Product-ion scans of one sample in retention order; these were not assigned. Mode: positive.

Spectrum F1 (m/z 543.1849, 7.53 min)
peak 116.9271 27 / peak 151.0045 26 / peak 161.9292 28 / peak 164.9346 31 / peak 165.9402 27 / peak 181.9454 24 / peak 216.0255 27 / peak 219.0078 43 / peak 221.0064 26 / peak 223.1299 23 / peak 249.0247 25 / peak 275.0585 51 / peak 291.8885 23 / peak 331.1071 24 / peak 332.1171 34 / peak 372.2105 24 / peak 401.1075 24 / peak 403.1584 28 / peak 405.1195 26 / peak 437.1334 49 / peak 509.1679 31 / peak 511.1319 27 / peak 539.3749 23 / peak 539.8652 25 / peak 540.3941 100 / peak 540.5359 24 / peak 540.8322 26 / peak 540.8691 40

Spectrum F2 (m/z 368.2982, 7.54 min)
peak 103.1300 72 / peak 128.0637 88 / peak 140.1872 68 / peak 143.0673 64 / peak 167.0599 94 / peak 182.9912 62 / peak 184.8856 56 / peak 248.2229 10 / peak 267.0048 60 / peak 272.0596 10 / peak 277.9410 100 / peak 284.2946 72 / peak 304.0533 72 / peak 323.3009 50 / peak 324.1782 50 / peak 330.0926 70 / peak 344.7706 74 / peak 357.3258 70 / peak 361.0261 70 / peak 366.2217 50 / peak 366.7932 54

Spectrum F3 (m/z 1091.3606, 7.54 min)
peak 159.8642 10 / peak 184.8753 8 / peak 240.9599 27 / peak 242.9578 15 / peak 243.9343 9 / peak 249.1378 8 / peak 269.2862 10 / peak 344.1537 8 / peak 372.1645 8 / peak 373.0981 9 / peak 390.1500 10 / peak 409.1457 54 / peak 410.1560 8 / peak 411.1438 27 / peak 450.8268 9 / peak 536.9189 9 / peak 569.3635 8 / peak 575.4230 14 / peak 575.4356 19 / peak 576.4183 15 / peak 577.3345 100 / peak 577.4396 14 / peak 577.5273 9 / peak 578.3361 38 / peak 579.3317 60 / peak 580.3303 19 / peak 791.5200 8 / peak 858.5873 10

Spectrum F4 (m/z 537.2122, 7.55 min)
peak 136.0796 34 / peak 137.0541 29 / peak 143.0220 54 / peak 145.0115 36 / peak 173.9489 36 / peak 189.9154 33 / peak 234.9940 31 / peak 284.3413 33 / peak 294.9391 31 / peak 325.8069 32 / peak 330.0309 31 / peak 342.2582 30 / peak 358.3834 43 / peak 369.2078 100 / peak 370.2027 51 / peak 409.6988 33 / peak 410.4726 30 / peak 425.1625 32 / peak 434.2430 31 / peak 437.6797 30 / peak 440.3611 30 / peak 448.0163 30 / peak 467.5096 34 / peak 473.7183 33 / peak 474.3900 30 / peak 482.5178 32 / peak 535.3008 36 / peak 535.6252 30

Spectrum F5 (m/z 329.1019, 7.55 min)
peak 116.9322 39 / peak 122.9224 35 / peak 134.9410 42 / peak 136.9385 34 / peak 136.9912 35 / peak 137.9129 45 / peak 140.9965 42 / peak 146.9256 39 / peak 153.0162 42 / peak 162.9348 100 / peak 163.9361 40 / peak 164.9417 35 / peak 166.9260 32 / peak 170.9693 36 / peak 171.0058 35 / peak 172.0302 34 / peak 180.9419 73 / peak 184.9400 35 / peak 194.9790 40 / peak 213.1506 36 / peak 216.9761 31 / peak 220.9697 39 / peak 224.9499 40 / peak 236.9721 50 / peak 238.1624 31 / peak 240.9533 34 / peak 261.0316 46 / peak 274.9889 30

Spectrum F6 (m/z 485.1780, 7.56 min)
peak 95.0872 92 / peak 157.0880 51 / peak 195.1402 38 / peak 209.0013 100 / peak 215.1194 54 / peak 219.0960 66 / peak 219.1195 66 / peak 230.9960 62 / peak 300.2303 61 / peak 330.0273 31 / peak 371.1665 59 / peak 389.2538 56 / peak 435.4632 25 / peak 444.1826 39 / peak 451.7650 52 / peak 482.2643 48 / peak 482.3779 39 / peak 483.3619 56

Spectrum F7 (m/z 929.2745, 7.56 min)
peak 116.0509 64 / peak 117.0561 13 / peak 172.1154 50 / peak 173.1184 15 / peak 196.1953 11 / peak 204.0816 14 / peak 258.0561 15 / peak 287.2079 14 / peak 289.3267 14 / peak 315.1928 15 / peak 343.1241 12 / peak 359.8695 11 / peak 413.1917 14 / peak 414.1421 11 / peak 415.1859 100 / peak 416.1888 48 / peak 416.3297 14 / peak 417.1798 38 / peak 418.2023 14 / peak 501.3263 14 / peak 537.3903 48 / peak 538.3984 37 / peak 563.3666 13 / peak 628.4213 11 / peak 759.4964 12 / peak 793.5700 11 / peak 915.6896 12 / peak 927.6592 13

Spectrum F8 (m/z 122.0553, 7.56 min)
peak 106.0670 34 / peak 107.0709 100 / peak 120.0771 37

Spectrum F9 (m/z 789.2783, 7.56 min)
peak 145.0619 33 / peak 152.9965 29 / peak 158.9644 33 / peak 173.0628 28 / peak 189.0962 27 / peak 190.0882 27 / peak 205.0865 60 / peak 206.8861 31 / peak 217.0856 35 / peak 217.1911 24 / peak 233.0784 66 / peak 251.0899 29 / peak 252.9627 30 / peak 259.0290 26 / peak 261.0813 43 / peak 279.0871 100 / peak 280.0863 54 / peak 289.7906 34 / peak 297.0659 24 / peak 297.0991 50 / peak 347.1803 29 / peak 361.2338 26 / peak 418.8090 25 / peak 538.4136 27 / peak 713.3981 25 / peak 729.5065 34 / peak 786.1251 27 / peak 787.4761 26

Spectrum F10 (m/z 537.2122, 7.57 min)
peak 105.0652 43 / peak 142.9888 42 / peak 143.0102 68 / peak 144.0185 45 / peak 150.0958 45 / peak 161.1375 50 / peak 164.1886 42 / peak 168.1060 44 / peak 202.1133 42 / peak 204.0932 59 / peak 211.0638 50 / peak 300.8827 42 / peak 309.3338 52 / peak 331.1784 49 / peak 333.7404 48 / peak 346.1505 43 / peak 368.2432 44 / peak 369.2053 100 / peak 370.2037 64 / peak 425.1013 43 / peak 425.2409 45 / peak 430.7088 43 / peak 442.8334 44 / peak 448.8260 50 / peak 479.5456 50 / peak 490.7681 43 / peak 535.3232 62 / peak 535.3931 50

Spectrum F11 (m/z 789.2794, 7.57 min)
peak 104.9996 28 / peak 158.9621 24 / peak 187.0710 25 / peak 205.0762 22 / peak 215.0613 26 / peak 217.1239 26 / peak 233.0782 43 / peak 243.0682 25 / peak 251.0904 66 / peak 261.0722 24 / peak 269.1065 23 / peak 279.0849 100 / peak 280.1054 26 / peak 297.1008 26 / peak 298.1045 32 / peak 311.1778 27 / peak 345.2143 29 / peak 353.1510 41 / peak 361.2329 28 / peak 400.2271 24 / peak 505.2683 27 / peak 506.2855 25 / peak 547.2850 26 / peak 677.4222 28 / peak 707.9763 29 / peak 729.5540 24 / peak 761.4786 26 / peak 786.5754 27

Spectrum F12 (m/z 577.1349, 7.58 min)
peak 115.0409 23 / peak 168.9340 24 / peak 169.9457 18 / peak 170.9279 24 / peak 186.9486 21 / peak 189.0334 18 / peak 196.1788 23 / peak 196.2039 25 / peak 222.9554 42 / peak 230.9267 26 / peak 240.9589 100 / peak 242.9580 30 / peak 243.9596 22 / peak 271.1511 34 / peak 307.2127 21 / peak 371.1554 19 / peak 409.1527 24 / peak 410.0901 21 / peak 410.1442 19 / peak 411.1350 21 / peak 417.2346 19 / peak 441.2433 19 / peak 464.3353 21 / peak 521.3716 22 / peak 573.4075 20 / peak 574.3944 26 / peak 575.3512 25 / peak 575.4086 47

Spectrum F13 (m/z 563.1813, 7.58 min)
peak 123.0837 65 / peak 137.1358 58 / peak 158.9646 100 / peak 183.9239 53 / peak 226.9396 44 / peak 229.1276 58 / peak 252.8712 48 / peak 281.2958 45 / peak 282.2814 77 / peak 311.2305 61 / peak 391.1925 42 / peak 395.1824 50 / peak 411.3082 48 / peak 443.3822 32 / peak 449.2140 70 / peak 451.2284 58 / peak 481.2579 52 / peak 505.3186 12 / peak 555.9139 36 / peak 558.6343 89 / peak 559.4107 73 / peak 560.3743 42 / peak 561.2528 14 / peak 561.3908 73 / peak 561.4603 32

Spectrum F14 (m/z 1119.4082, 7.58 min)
peak 111.0920 7 / peak 158.9621 7 / peak 226.9472 5 / peak 237.1746 6 / peak 250.1504 6 / peak 278.0539 9 / peak 367.1708 8 / peak 372.1722 7 / peak 373.1827 7 / peak 374.6875 6 / peak 380.8886 7 / peak 382.3349 6 / peak 402.8993 6 / peak 473.8574 5 / peak 525.5335 7 / peak 536.4763 6 / peak 537.3064 9 / peak 537.3892 100 / peak 538.3989 24 / peak 539.4027 21 / peak 539.4461 7 / peak 540.4296 6 / peak 544.4299 5 / peak 568.6420 9 / peak 604.3911 6 / peak 623.5320 7 / peak 839.6808 5 / peak 886.5358 5

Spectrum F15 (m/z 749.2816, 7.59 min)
peak 155.0691 40 / peak 185.1297 40 / peak 219.1787 33 / peak 235.1224 32 / peak 238.1042 36 / peak 240.9586 42 / peak 249.1441 40 / peak 284.1269 35 / peak 300.8102 35 / peak 313.2703 49 / peak 371.1477 38 / peak 384.1896 39 / peak 387.1954 31 / peak 387.2667 45 / peak 402.2683 43 / peak 536.3288 35 / peak 538.3957 61 / peak 577.3317 65 / peak 579.3468 45 / peak 580.2861 32 / peak 608.4022 39 / peak 636.3699 32 / peak 668.5325 34 / peak 669.4283 36 / peak 693.3510 51 / peak 709.3904 100 / peak 711.3809 71 / peak 715.4150 32

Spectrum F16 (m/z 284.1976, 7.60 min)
peak 102.0895 90 / peak 111.0816 73 / peak 136.1750 27 / peak 171.0972 84 / peak 173.9703 59 / peak 189.1814 67 / peak 200.1997 63 / peak 208.8923 69 / peak 228.9230 43 / peak 236.0390 67 / peak 253.1025 100 / peak 269.0612 43

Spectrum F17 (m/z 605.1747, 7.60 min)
peak 158.9597 10 / peak 164.9905 7 / peak 194.9932 7 / peak 203.9654 7 / peak 210.9831 10 / peak 224.1243 9 / peak 264.1217 8 / peak 269.1480 11 / peak 291.1480 7 / peak 335.2076 9 / peak 364.2552 9 / peak 369.2066 9 / peak 390.2133 9 / peak 405.3122 9 / peak 406.1256 11 / peak 408.2586 12 / peak 421.1755 11 / peak 432.3505 10 / peak 437.3267 8 / peak 487.3178 9 / peak 537.3939 100 / peak 538.3917 65 / peak 540.3880 9 / peak 540.4178 12 / peak 542.5512 9 / peak 603.2688 9 / peak 603.4080 19 / peak 603.4869 8

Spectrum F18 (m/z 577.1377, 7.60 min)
peak 168.9371 33 / peak 170.9306 37 / peak 170.9489 38 / peak 185.1570 28 / peak 186.9515 40 / peak 196.9463 43 / peak 224.9444 30 / peak 226.9398 31 / peak 233.1917 28 / peak 240.9651 100 / peak 242.9561 57 / peak 252.0966 32 / peak 255.2348 32 / peak 280.2888 35 / peak 282.2816 34 / peak 287.1477 31 / peak 300.8968 33 / peak 361.9119 31 / peak 367.3198 35 / peak 409.1493 57 / peak 410.1624 40 / peak 411.1529 41 / peak 412.1566 30 / peak 463.3062 29 / peak 466.3966 33 / peak 573.4127 31 / peak 574.8243 40 / peak 575.4066 40

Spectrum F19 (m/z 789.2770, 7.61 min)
peak 175.0772 60 / peak 191.0805 51 / peak 191.1135 47 / peak 205.0827 50 / peak 215.0669 50 / peak 233.0830 78 / peak 235.0860 47 / peak 251.0896 65 / peak 261.0716 100 / peak 269.1003 46 / peak 279.0858 66 / peak 281.1058 48 / peak 293.1585 45 / peak 371.1749 49 / peak 407.2579 58 / peak 417.2928 51 / peak 450.7892 46 / peak 475.6575 46 / peak 505.2747 84 / peak 516.7877 62 / peak 522.6316 78 / peak 534.8645 48 / peak 537.3345 48 / peak 565.3914 52 / peak 579.0311 52 / peak 618.3201 52 / peak 677.4139 61 / peak 785.9982 79

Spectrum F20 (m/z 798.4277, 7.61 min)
peak 111.9538 11 / peak 115.0216 15 / peak 119.0219 12 / peak 143.0161 100 / peak 144.0089 12 / peak 161.0280 21 / peak 178.0232 10 / peak 178.9964 12 / peak 192.9780 10 / peak 227.1018 13 / peak 232.9668 12 / peak 252.9696 13 / peak 283.1417 13 / peak 284.2937 48 / peak 285.2868 10 / peak 285.2989 11 / peak 329.2170 29 / peak 458.2699 10 / peak 460.7875 11 / peak 509.1538 15 / peak 629.4706 10 / peak 678.3178 10 / peak 705.4478 11 / peak 749.3571 13 / peak 751.3577 12 / peak 752.3701 15 / peak 795.5498 12 / peak 796.5650 10

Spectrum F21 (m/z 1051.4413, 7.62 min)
peak 537.3962 100 / peak 538.3989 41 / peak 539.3969 10 / peak 540.3971 2

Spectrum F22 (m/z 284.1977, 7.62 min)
peak 102.0919 100 / peak 103.1019 12 / peak 107.0906 32 / peak 116.1065 27 / peak 122.1120 45 / peak 127.9307 43 / peak 130.1353 53 / peak 144.1479 65 / peak 159.1580 12 / peak 161.9218 39 / peak 169.8084 30 / peak 204.8533 25 / peak 210.8906 39 / peak 228.8990 35 / peak 249.9461 15

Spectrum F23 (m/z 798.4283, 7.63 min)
peak 132.0197 22 / peak 142.9556 25 / peak 143.0171 100 / peak 144.0167 18 / peak 145.1389 18 / peak 161.0255 33 / peak 166.9315 20 / peak 179.0497 18 / peak 193.9469 22 / peak 218.9933 32 / peak 227.1948 21 / peak 284.2929 54 / peak 329.1088 18 / peak 330.2216 18 / peak 331.2222 20 / peak 375.1851 21 / peak 459.2821 23 / peak 459.7881 25 / peak 460.7830 26 / peak 509.1532 22 / peak 525.4611 18 / peak 543.3772 76 / peak 544.3624 23 / peak 545.8386 19 / peak 577.3132 19 / peak 659.2718 20 / peak 677.3574 28 / peak 678.3506 30

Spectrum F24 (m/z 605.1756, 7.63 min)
peak 109.9455 9 / peak 178.9965 9 / peak 179.0924 9 / peak 182.9968 8 / peak 226.8889 9 / peak 232.1262 12 / peak 233.1310 10 / peak 234.9640 11 / peak 271.0564 9 / peak 302.2102 9 / peak 305.0540 10 / peak 305.1479 10 / peak 305.2209 8 / peak 320.3164 9 / peak 411.8497 8 / peak 423.1999 12 / peak 442.3147 9 / peak 449.0500 12 / peak 511.3636 9 / peak 537.3961 100 / peak 537.6946 8 / peak 538.3933 45 / peak 539.4066 25 / peak 539.5052 8 / peak 541.4208 8 / peak 543.3743 16 / peak 603.4167 12 / peak 603.4496 10

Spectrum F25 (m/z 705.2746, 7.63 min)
peak 158.9572 22 / peak 181.0420 26 / peak 190.1325 18 / peak 233.0768 21 / peak 254.1264 26 / peak 256.1801 18 / peak 261.1479 29 / peak 265.1028 26 / peak 272.1584 28 / peak 279.0761 19 / peak 280.0923 21 / peak 320.1490 21 / peak 341.4126 19 / peak 365.2135 21 / peak 367.1292 23 / peak 480.2743 23 / peak 537.3884 36 / peak 578.3227 21 / peak 589.6542 25 / peak 591.3635 40 / peak 591.3928 32 / peak 639.3413 23 / peak 643.4140 26 / peak 675.7468 22 / peak 701.4625 21 / peak 702.2323 24 / peak 702.5699 22 / peak 703.5059 100

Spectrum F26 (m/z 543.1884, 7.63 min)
peak 101.9431 31 / peak 134.9353 30 / peak 160.9609 32 / peak 162.9162 30 / peak 162.9371 36 / peak 164.9369 39 / peak 167.0292 31 / peak 180.9520 100 / peak 190.9627 34 / peak 194.0883 30 / peak 217.9901 34 / peak 222.9965 69 / peak 238.2458 38 / peak 252.9728 31 / peak 255.0219 31 / peak 291.0598 36 / peak 308.3793 32 / peak 329.1228 31 / peak 346.1323 33 / peak 350.0722 36 / peak 403.1400 40 / peak 405.1285 31 / peak 419.4619 31 / peak 432.2265 58 / peak 539.1790 39 / peak 539.4108 33 / peak 540.3929 90 / peak 541.3930 34

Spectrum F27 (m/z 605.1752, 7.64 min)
peak 116.1065 9 / peak 121.0980 14 / peak 129.9899 13 / peak 151.1144 12 / peak 185.9676 9 / peak 196.9993 13 / peak 212.9941 13 / peak 223.1301 14 / peak 239.0974 11 / peak 367.1824 9 / peak 422.7249 11 / peak 422.9090 10 / peak 432.0400 11 / peak 435.3725 9 / peak 436.2076 13 / peak 440.7879 10 / peak 486.2945 13 / peak 519.6100 9 / peak 537.1130 10 / peak 537.3931 100 / peak 537.4535 13 / peak 538.3978 53 / peak 539.3867 15 / peak 543.5476 9 / peak 549.8538 9 / peak 551.2828 12 / peak 602.3561 10 / peak 602.4623 10

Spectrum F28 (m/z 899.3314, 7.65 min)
peak 105.0306 5 / peak 153.0608 9 / peak 158.9697 7 / peak 162.9084 5 / peak 175.9552 6 / peak 184.8916 5 / peak 217.0918 6 / peak 221.1426 5 / peak 226.9458 5 / peak 284.1639 5 / peak 305.1094 6 / peak 311.1183 6 / peak 313.1085 6 / peak 318.1649 6 / peak 326.3105 5 / peak 362.9272 5 / peak 364.1757 7 / peak 369.2180 7 / peak 441.1516 5 / peak 444.2043 5 / peak 459.7793 5 / peak 475.2885 5 / peak 527.9822 6 / peak 537.3943 100 / peak 538.3990 37 / peak 539.3884 25 / peak 540.3969 7 / peak 546.3917 6

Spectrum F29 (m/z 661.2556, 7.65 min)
peak 170.9826 52 / peak 175.0900 60 / peak 182.9402 59 / peak 187.7878 56 / peak 195.0043 97 / peak 195.0710 62 / peak 202.9405 60 / peak 239.0943 73 / peak 280.2521 63 / peak 308.1869 63 / peak 315.1473 68 / peak 331.1061 67 / peak 377.1188 76 / peak 439.1973 73 / peak 445.3082 62 / peak 452.6926 56 / peak 488.2903 60 / peak 494.9571 62 / peak 495.2899 65 / peak 514.1395 65 / peak 537.3965 100 / peak 550.0872 83 / peak 569.2927 60 / peak 600.4256 56 / peak 601.3929 65 / peak 619.3300 63 / peak 629.3856 62 / peak 659.4445 87

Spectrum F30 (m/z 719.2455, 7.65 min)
peak 132.0494 63 / peak 181.1571 48 / peak 194.0577 53 / peak 198.0791 48 / peak 207.1642 48 / peak 224.8757 61 / peak 226.9547 57 / peak 247.8704 48 / peak 259.0966 48 / peak 277.1056 54 / peak 279.1537 57 / peak 288.1941 51 / peak 293.1653 48 / peak 295.1212 56 / peak 307.1675 52 / peak 312.8197 57 / peak 338.2498 53 / peak 360.2213 51 / peak 374.0412 49 / peak 385.1813 52 / peak 412.2211 57 / peak 489.3628 56 / peak 537.3958 100 / peak 648.1324 51 / peak 657.5300 51 / peak 674.2573 67 / peak 715.4579 52 / peak 716.8428 53

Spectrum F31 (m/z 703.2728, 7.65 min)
peak 158.9646 31 / peak 215.1227 27 / peak 226.9547 50 / peak 233.0853 36 / peak 249.1662 35 / peak 294.1646 25 / peak 307.1466 30 / peak 320.1453 33 / peak 338.1253 38 / peak 343.1209 27 / peak 345.9063 30 / peak 370.1900 30 / peak 479.2587 33 / peak 518.3315 34 / peak 538.3776 29 / peak 563.3580 31 / peak 569.3734 28 / peak 591.3852 38 / peak 592.3705 29 / peak 633.4415 25 / peak 645.3672 25 / peak 699.4672 49 / peak 699.9813 100 / peak 700.4346 25 / peak 700.4756 81 / peak 700.9842 46 / peak 701.4107 39 / peak 701.5464 26

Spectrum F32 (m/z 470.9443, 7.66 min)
peak 116.0529 65 / peak 123.0794 29 / peak 134.9445 28 / peak 158.9822 25 / peak 172.1167 100 / peak 173.1192 34 / peak 174.1068 25 / peak 199.0916 38 / peak 242.1105 27 / peak 286.0425 24 / peak 291.2498 25 / peak 292.2187 31 / peak 312.3025 26 / peak 385.2946 19 / peak 401.2035 27 / peak 401.2354 25 / peak 468.4532 24

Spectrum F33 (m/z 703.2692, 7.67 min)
peak 152.0798 22 / peak 177.0896 18 / peak 182.0985 18 / peak 226.9490 23 / peak 233.1247 23 / peak 237.1081 19 / peak 290.1638 20 / peak 295.1176 26 / peak 302.1338 18 / peak 359.1567 18 / peak 368.1358 18 / peak 371.1670 23 / peak 446.2409 23 / peak 449.2352 21 / peak 453.2177 20 / peak 479.2702 23 / peak 480.0471 23 / peak 530.2528 19 / peak 538.3820 19 / peak 541.3879 18 / peak 571.2364 23 / peak 579.3708 18 / peak 591.3799 33 / peak 603.5079 21 / peak 698.8129 26 / peak 699.4780 43 / peak 699.9668 100 / peak 700.9814 28

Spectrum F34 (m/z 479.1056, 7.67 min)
peak 115.9156 66 / peak 116.0528 89 / peak 123.0815 70 / peak 130.8468 21 / peak 147.0971 100 / peak 167.0394 45 / peak 174.1198 83 / peak 175.9551 79 / peak 231.1808 74 / peak 331.1712 79 / peak 344.8816 85 / peak 417.2103 94 / peak 434.3472 89 / peak 477.2081 74 / peak 477.2385 89

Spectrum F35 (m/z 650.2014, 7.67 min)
peak 117.0304 42 / peak 134.1249 38 / peak 135.0069 40 / peak 135.1133 36 / peak 143.9758 36 / peak 149.1050 41 / peak 155.0914 41 / peak 171.0711 46 / peak 183.0720 39 / peak 183.8484 41 / peak 200.0908 42 / peak 205.0839 40 / peak 253.2734 41 / peak 284.1450 100 / peak 299.1728 51 / peak 302.1611 37 / peak 304.1506 38 / peak 347.1881 38 / peak 397.2941 39 / peak 400.1516 36 / peak 456.2943 46 / peak 554.1229 44 / peak 568.4097 83 / peak 569.4112 59 / peak 590.4066 95 / peak 591.3920 52 / peak 647.4343 62 / peak 648.4669 50

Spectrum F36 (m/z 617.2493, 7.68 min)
peak 113.0747 20 / peak 121.0147 16 / peak 158.0225 16 / peak 180.1912 19 / peak 182.9432 18 / peak 186.9478 37 / peak 188.0742 16 / peak 215.0234 16 / peak 222.9501 17 / peak 240.9581 100 / peak 241.9594 23 / peak 241.9834 19 / peak 242.1785 18 / peak 242.9602 28 / peak 271.1184 22 / peak 331.0988 17 / peak 388.1516 20 / peak 398.1713 18 / peak 409.1487 54 / peak 426.1978 19 / peak 470.7821 19 / peak 519.5192 18 / peak 571.9835 17 / peak 577.3265 23 / peak 578.3557 24 / peak 579.3290 20 / peak 580.3389 42 / peak 615.5711 18

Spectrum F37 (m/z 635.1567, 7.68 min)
peak 147.0754 17 / peak 149.0588 18 / peak 159.0800 20 / peak 161.0896 18 / peak 177.0925 38 / peak 183.0612 19 / peak 205.0831 49 / peak 210.0992 19 / peak 211.1004 28 / peak 223.0973 23 / peak 233.0793 22 / peak 234.0859 17 / peak 251.0918 100 / peak 252.0989 17 / peak 269.1071 18 / peak 276.9698 17 / peak 291.2701 17 / peak 325.1644 32 / peak 351.2720 17 / peak 361.1850 17 / peak 368.2356 20 / peak 466.2501 20 / peak 523.2387 27 / peak 569.3875 17 / peak 575.3576 63 / peak 632.4440 23 / peak 633.4327 27 / peak 633.4728 28

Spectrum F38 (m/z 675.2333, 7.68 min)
peak 141.9317 17 / peak 146.0922 17 / peak 147.1575 20 / peak 216.9832 21 / peak 230.9963 17 / peak 251.0862 20 / peak 252.9599 17 / peak 299.2520 16 / peak 306.2751 15 / peak 326.2924 19 / peak 338.1618 15 / peak 370.1975 17 / peak 374.1946 16 / peak 384.2677 19 / peak 472.7880 14 / peak 536.9651 16 / peak 537.3941 100 / peak 538.3908 54 / peak 539.3858 23 / peak 569.3922 16 / peak 611.3514 14 / peak 615.2847 17 / peak 624.4170 16 / peak 638.6716 14 / peak 642.4343 22 / peak 655.3676 14 / peak 672.4236 18 / peak 673.5491 19

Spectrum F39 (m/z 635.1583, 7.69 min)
peak 105.0734 25 / peak 118.0921 24 / peak 119.0566 22 / peak 131.0842 22 / peak 133.1104 29 / peak 159.0374 22 / peak 159.0798 23 / peak 161.1026 26 / peak 201.0537 22 / peak 205.0885 94 / peak 206.0908 26 / peak 209.0799 22 / peak 212.1003 36 / peak 233.0828 48 / peak 233.7298 23 / peak 234.7685 23 / peak 251.0905 100 / peak 271.1163 29 / peak 312.8267 22 / peak 319.1951 23 / peak 325.1574 34 / peak 525.2614 41 / peak 571.3315 24 / peak 576.3613 26 / peak 577.3627 30 / peak 631.4272 46 / peak 632.4421 42 / peak 633.4374 37

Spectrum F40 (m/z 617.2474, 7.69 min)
peak 122.9778 19 / peak 131.0951 21 / peak 135.9521 15 / peak 150.0885 17 / peak 162.9363 17 / peak 170.9390 18 / peak 187.1037 14 / peak 207.0782 16 / peak 219.0049 16 / peak 220.9917 14 / peak 222.9448 14 / peak 222.9984 26 / peak 231.9926 20 / peak 240.9573 100 / peak 242.9557 49 / peak 242.9635 37 / peak 264.1992 16 / peak 281.8669 16 / peak 289.0562 14 / peak 329.1033 18 / peak 331.1086 16 / peak 409.1479 60 / peak 421.2599 14 / peak 524.7765 15 / peak 537.4006 15 / peak 577.3341 51 / peak 579.3357 21 / peak 581.4279 14

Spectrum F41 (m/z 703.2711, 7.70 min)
peak 111.0500 21 / peak 174.0673 25 / peak 199.0929 21 / peak 201.1581 26 / peak 202.7987 24 / peak 232.1199 29 / peak 249.1284 22 / peak 254.0849 22 / peak 256.1194 21 / peak 290.9441 22 / peak 320.1666 29 / peak 335.2226 21 / peak 349.1304 23 / peak 383.2857 21 / peak 387.2581 27 / peak 405.1877 27 / peak 456.1205 21 / peak 510.4454 24 / peak 549.3282 24 / peak 591.3810 40 / peak 617.4787 22 / peak 647.3471 29 / peak 699.4537 78 / peak 699.4857 60 / peak 699.9714 63 / peak 700.4876 100 / peak 700.5818 29 / peak 700.9835 81

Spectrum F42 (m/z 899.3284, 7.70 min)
peak 107.0864 9 / peak 150.0787 13 / peak 184.8807 9 / peak 213.0056 9 / peak 250.8844 10 / peak 277.1056 9 / peak 291.2395 8 / peak 311.0761 10 / peak 318.9818 10 / peak 329.2255 8 / peak 333.0972 8 / peak 343.4047 8 / peak 352.1902 8 / peak 383.1956 9 / peak 391.1965 8 / peak 402.2644 8 / peak 459.2202 9 / peak 473.2642 12 / peak 536.4442 9 / peak 537.3944 100 / peak 538.3995 38 / peak 539.3911 14 / peak 540.3927 8 / peak 542.4025 9 / peak 733.4754 9 / peak 810.6879 9 / peak 818.5289 10 / peak 897.5996 12

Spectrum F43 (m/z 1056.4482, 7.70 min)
peak 369.2045 1 / peak 537.3939 100 / peak 538.3982 90 / peak 539.3961 41 / peak 540.3955 9 / peak 541.4018 3

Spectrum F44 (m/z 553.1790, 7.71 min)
peak 139.0714 30 / peak 139.8717 45 / peak 141.0558 29 / peak 141.1645 37 / peak 153.1026 38 / peak 167.0703 39 / peak 167.1732 31 / peak 168.0777 49 / peak 179.0709 73 / peak 179.1029 44 / peak 184.8835 38 / peak 185.0780 71 / peak 197.0720 31 / peak 227.0807 30 / peak 285.2722 54 / peak 296.1512 39 / peak 298.3416 46 / peak 379.1932 30 / peak 380.2094 36 / peak 435.2604 37 / peak 439.2419 31 / peak 440.2240 42 / peak 493.2980 29 / peak 550.3323 31 / peak 550.6269 100 / peak 551.3524 59 / peak 551.4019 33 / peak 551.6381 50

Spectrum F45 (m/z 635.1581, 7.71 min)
peak 133.1058 28 / peak 158.9646 41 / peak 187.0221 30 / peak 189.0915 69 / peak 190.0940 26 / peak 205.0851 35 / peak 206.0925 28 / peak 209.0786 31 / peak 211.1023 56 / peak 223.0967 39 / peak 233.0826 43 / peak 234.1512 26 / peak 236.0940 26 / peak 251.0926 100 / peak 253.0993 27 / peak 269.1071 92 / peak 271.1053 37 / peak 307.1710 30 / peak 463.2331 29 / peak 537.4149 45 / peak 538.4012 29 / peak 575.3469 60 / peak 576.3534 50 / peak 631.4410 32 / peak 631.4506 55 / peak 632.4202 68 / peak 633.4193 37 / peak 633.4526 40

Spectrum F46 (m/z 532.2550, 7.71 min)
peak 95.0873 36 / peak 97.0262 38 / peak 105.0023 32 / peak 107.9697 32 / peak 115.0217 29 / peak 123.0087 26 / peak 123.1169 31 / peak 139.0701 34 / peak 143.0156 89 / peak 161.0273 37 / peak 186.0829 33 / peak 227.0807 31 / peak 248.1274 34 / peak 329.2075 30 / peak 363.1850 28 / peak 369.1974 28 / peak 381.8060 30 / peak 470.8557 28 / peak 475.3041 36 / peak 485.8688 38 / peak 496.8717 31 / peak 497.8349 34 / peak 498.3146 39 / peak 515.4470 30 / peak 529.4006 100 / peak 530.3033 28 / peak 530.3969 36 / peak 530.4144 55

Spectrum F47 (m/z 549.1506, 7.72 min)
peak 147.8609 44 / peak 151.0753 32 / peak 165.0902 32 / peak 166.9314 38 / peak 180.0711 58 / peak 185.0783 100 / peak 197.0803 72 / peak 198.0763 35 / peak 207.0667 32 / peak 209.0497 31 / peak 224.9801 32 / peak 225.0667 55 / peak 225.1294 31 / peak 233.8120 44 / peak 234.0921 47 / peak 257.1333 38 / peak 268.0826 32 / peak 321.1432 31 / peak 326.7673 35 / peak 330.2411 32 / peak 395.4596 45 / peak 433.2571 38 / peak 437.2152 46 / peak 438.2064 46 / peak 439.1991 42 / peak 447.8738 35 / peak 489.3164 48 / peak 490.2993 32

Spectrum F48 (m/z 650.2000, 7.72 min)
peak 99.0303 23 / peak 133.0484 34 / peak 135.0879 27 / peak 137.0590 32 / peak 154.1214 28 / peak 155.1128 28 / peak 183.0686 37 / peak 189.0171 25 / peak 237.1134 31 / peak 238.1412 24 / peak 262.1303 29 / peak 284.1503 47 / peak 318.1719 25 / peak 350.2731 25 / peak 378.1978 25 / peak 385.2360 26 / peak 397.2743 27 / peak 398.2826 25 / peak 478.2778 29 / peak 479.2670 24 / peak 568.4256 32 / peak 569.4310 42 / peak 590.4023 100 / peak 591.3940 43 / peak 606.8963 24 / peak 608.8690 28 / peak 647.5082 38 / peak 648.4496 52

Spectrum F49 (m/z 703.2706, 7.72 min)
peak 136.0078 22 / peak 173.9387 19 / peak 183.0990 15 / peak 224.0765 19 / peak 229.1819 16 / peak 237.1134 22 / peak 257.2227 17 / peak 289.1375 16 / peak 302.1339 16 / peak 350.2545 17 / peak 357.2545 15 / peak 362.9348 15 / peak 449.2943 18 / peak 462.2407 17 / peak 517.3395 20 / peak 538.3939 20 / peak 591.3754 26 / peak 591.3889 21 / peak 592.3715 23 / peak 592.4102 23 / peak 593.3326 16 / peak 601.7394 16 / peak 645.3486 18 / peak 669.4440 17 / peak 699.4717 91 / peak 699.9819 100 / peak 700.4792 40 / peak 700.9684 16

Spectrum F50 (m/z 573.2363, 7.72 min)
peak 115.0409 45 / peak 158.0225 59 / peak 163.1753 43 / peak 168.9354 34 / peak 178.9378 43 / peak 183.0586 41 / peak 183.1717 37 / peak 185.8889 46 / peak 208.2082 36 / peak 209.0476 40 / peak 217.1064 32 / peak 224.9951 47 / peak 240.9585 100 / peak 241.9618 36 / peak 305.1755 44 / peak 331.1169 41 / peak 369.2371 44 / peak 386.2563 41 / peak 447.3138 34 / peak 449.2437 48 / peak 461.2827 37 / peak 464.3325 44 / peak 481.2122 33 / peak 486.3822 34 / peak 514.9521 38 / peak 515.3406 53 / peak 527.4016 41 / peak 570.3711 60

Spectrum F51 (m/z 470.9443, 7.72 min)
peak 116.0527 54 / peak 116.0786 14 / peak 117.0563 13 / peak 128.1449 11 / peak 129.0567 2 / peak 129.9967 14 / peak 151.1731 3 / peak 171.1206 11 / peak 172.0644 15 / peak 172.1143 100 / peak 172.1557 3 / peak 173.0710 6 / peak 173.1185 16 / peak 174.1160 16 / peak 261.9654 2 / peak 264.9276 2 / peak 268.0174 14 / peak 276.7711 2 / peak 284.8370 2 / peak 285.0268 14 / peak 307.1082 15 / peak 423.7771 3 / peak 468.2938 6 / peak 469.3152 13 / peak 469.4073 13

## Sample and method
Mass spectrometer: maXis
Study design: A library of natural product phytochemical standards was analysed by LC-MS/MS to build spectral library entries. Each well holds a pooled mixture of compounds from one library plate row, with no biological comparison.
Material: RIBALININE
Method: Bruker maXis qTOF, C18, positive ESI, data-dependent MS/MS
Extract: methanol
Run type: standard
Study: Pretwick Phytochemical Library (NIH)
